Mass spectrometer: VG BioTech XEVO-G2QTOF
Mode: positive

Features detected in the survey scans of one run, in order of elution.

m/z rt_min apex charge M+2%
113.018 10.73 3.8e2 - -
282.915 10.73 2.1e2 - -
131.533 10.73 3.1e2 - -
153.134 10.73 1.3e2 - -
163.041 10.74 1.6e2 - -
449.103 10.74 1.2e2 - -
140.996 10.74 2.6e2 - -
156.991 10.74 2.0e2 - -
141.984 10.75 3.5e2 - -
132.529 10.75 1.8e2 - -
283.253 10.75 1.7e2 - -
354.410 10.75 2.6e2 - -
156.995 10.76 1.8e2 - -
174.953 10.76 1.2e2 - -
284.911 10.76 4.1e2 - -
149.930 10.76 2.0e2 - -
255.233 10.77 2.0e2 - -
182.959 10.77 1.7e2 - -
141.959 10.77 1.4e2 - -
143.955 10.77 1.2e2 - -
132.533 10.77 1.9e2 - -
149.991 10.77 1.4e2 - -
449.107 10.77 1.4e2 - -
178.992 10.77 1.4e2 - -
131.531 10.77 1.4e2 - -
241.885 10.78 1.4e2 - -
186.985 10.78 2.6e2 - -
165.985 10.78 1.7e2 - -
265.251 10.78 1.7e2 - -
109.100 10.79 1.3e2 - -
190.959 10.80 2.4e2 - -
607.259 10.81 2.5e2 - -
354.410 10.81 2.0e2 - -
188.956 10.81 1.9e2 - -
163.037 10.81 1.8e2 - -
607.242 10.81 1.2e2 - -
131.536 10.81 1.4e2 - -
142.125 10.81 1.3e2 - -
524.370 10.82 3.1e2 - -
606.243 10.82 1.3e2 - -
227.199 10.85 2.6e2 - -
482.400 10.85 1.4e2 - -
163.039 10.86 3.2e2 - -
263.238 10.86 3.0e2 - -
284.913 10.86 1.8e2 - -
263.234 10.87 1.8e2 - -
373.263 10.87 1.4e2 - -
570.587 10.88 2.6e2 - -
241.877 10.88 2.3e2 - -
571.462 10.88 1.7e2 - -
102.092 10.88 1.4e2 - -
659.509 10.88 1.3e2 - -
459.313 10.88 3.6e2 - -
181.124 10.88 2.8e2 - -
293.215 10.88 2.3e2 - -
501.081 10.88 2.1e2 - -
153.127 10.89 4.0e2 - -
591.397 10.89 2.8e2 - -
702.533 10.89 2.5e2 - -
746.566 10.89 2.3e2 - -
89.008 10.89 1.7e2 - -
247.243 10.89 1.5e2 - -
173.133 10.89 1.5e2 - -
259.206 10.89 1.4e2 - -
571.618 10.89 1.4e2 - -
547.365 10.90 4.0e2 - -
235.133 10.90 2.7e2 - -
279.163 10.90 2.3e2 - -
227.199 10.90 1.6e2 - -
378.357 10.90 1.3e2 - -
465.380 10.91 4.1e2 - -
466.408 10.91 3.6e2 - -
635.413 10.91 3.2e2 - -
265.251 10.91 3.0e2 - -
373.256 10.91 2.7e2 - -
391.278 10.91 2.2e2 - -
123.117 10.91 1.5e2 - -
182.960 10.93 3.9e2 - -
679.438 10.93 3.4e2 - -
371.253 10.93 3.2e2 - -
202.125 10.93 2.5e2 - -
411.211 10.93 2.5e2 - -
109.102 10.93 2.0e2 - -
136.021 10.93 1.8e2 - -
135.117 10.93 1.8e2 - -
187.121 10.93 1.5e2 - -
235.200 10.93 1.2e2 - -
170.099 10.93 1.2e2 - -
265.256 10.94 3.8e2 - -
616.397 10.94 3.6e2 - -
207.157 10.94 2.5e2 - -
89.010 10.94 2.5e2 - -
113.963 10.94 2.0e2 - -
167.109 10.94 1.7e2 - -
599.425 10.94 1.6e2 - -
628.674 10.94 1.6e2 - -
139.984 10.94 1.6e2 - -
280.233 10.94 1.6e2 - -
592.377 10.94 1.3e2 - -
149.133 10.94 1.2e2 - -
394.353 10.95 3.7e2 - -
658.512 10.95 3.3e2 - -
381.243 10.95 2.3e2 - -
211.128 10.95 1.8e2 - -
137.132 10.95 1.7e2 - -
241.215 10.95 1.7e2 - -
631.393 10.95 1.5e2 - -
111.115 10.95 1.5e2 - -
509.410 10.95 1.4e2 - -
240.156 10.99 3.2e2 - -
599.395 10.99 2.9e2 - -
251.181 10.99 2.3e2 - -
184.135 10.99 1.9e2 - -
282.250 11.00 2.9e2 - -
392.285 11.00 2.2e2 - -
88.507 11.00 1.7e2 - -
219.968 11.00 1.5e2 - -
90.006 11.02 3.6e2 - -
279.231 11.02 3.4e2 - -
187.125 11.02 2.8e2 - -
182.191 11.02 2.0e2 - -
235.136 11.03 2.6e2 - -
702.542 11.03 2.5e2 - -
89.008 11.03 2.3e2 - -
158.154 11.03 2.2e2 - -
443.220 11.03 2.0e2 - -
140.962 11.03 1.7e2 - -
139.000 11.03 1.5e2 - -
171.100 11.03 1.2e2 - -
235.179 11.05 3.9e2 - -
268.082 11.05 3.1e2 - -
236.141 11.05 2.9e2 - -
367.195 11.05 2.7e2 - -
609.290 11.05 2.6e2 - -
191.959 11.05 2.1e2 - -
189.957 11.05 1.6e2 - -
614.495 11.05 1.4e2 - -
315.250 11.06 4.0e2 - -
391.288 11.06 3.3e2 - -
393.214 11.06 2.3e2 - -
525.231 11.06 2.2e2 - -
415.185 11.06 1.8e2 - -
351.196 11.06 1.7e2 - -
90.011 11.06 1.5e2 - -
353.205 11.06 1.5e2 - -
185.115 11.06 1.3e2 - -
293.212 11.08 2.9e2 - -
163.987 11.08 2.6e2 - -
459.316 11.08 2.6e2 - -
347.184 11.08 1.3e2 - -
207.160 11.11 3.8e2 - -
170.094 11.11 3.0e2 - -
242.286 11.11 2.8e2 - -
365.177 11.11 2.6e2 - -
295.226 11.11 2.5e2 - -
284.332 11.11 2.0e2 - -
139.987 11.11 1.8e2 - -
225.162 11.11 1.7e2 - -
379.204 11.11 1.4e2 - -
309.225 11.11 1.4e2 - -
172.955 11.13 2.9e2 - -
289.140 11.13 2.5e2 - -
351.187 11.13 2.2e2 - -
723.455 11.13 1.9e2 - -
186.978 11.13 1.8e2 - -
240.160 11.18 4.3e2 - -
421.249 11.18 2.4e2 - -
88.509 11.18 1.6e2 - -
151.094 11.18 1.4e2 - -
284.336 11.19 1.7e2 - -
103.955 11.19 1.4e2 - -
672.533 11.19 1.3e2 - -
251.188 11.21 3.4e2 - -
254.155 11.24 3.3e2 - -
142.099 11.24 3.1e2 - -
335.198 11.26 2.7e2 - -
429.299 11.26 2.4e2 - -
200.999 11.26 2.4e2 - -
347.183 11.26 1.8e2 - -
385.276 11.26 1.5e2 - -
517.342 11.26 1.4e2 - -
547.367 11.26 1.2e2 - -
143.957 11.26 1.2e2 - -
626.672 11.26 1.2e2 - -
565.143 11.27 2.9e2 - -
236.962 11.27 2.2e2 - -
102.092 11.27 1.9e2 - -
191.961 11.27 1.6e2 - -
102.071 11.27 1.5e2 - -
182.187 11.28 2.3e2 - -
154.994 11.28 2.2e2 - -
200.165 11.28 1.4e2 - -
179.063 11.28 1.4e2 - -
869.557 11.28 1.2e2 - -
90.507 11.28 1.2e2 - -
186.956 11.30 1.5e2 - -
459.315 11.30 1.2e2 - -
200.993 11.31 3.7e2 - -
130.162 11.31 2.4e2 - -
367.188 11.31 2.1e2 - -
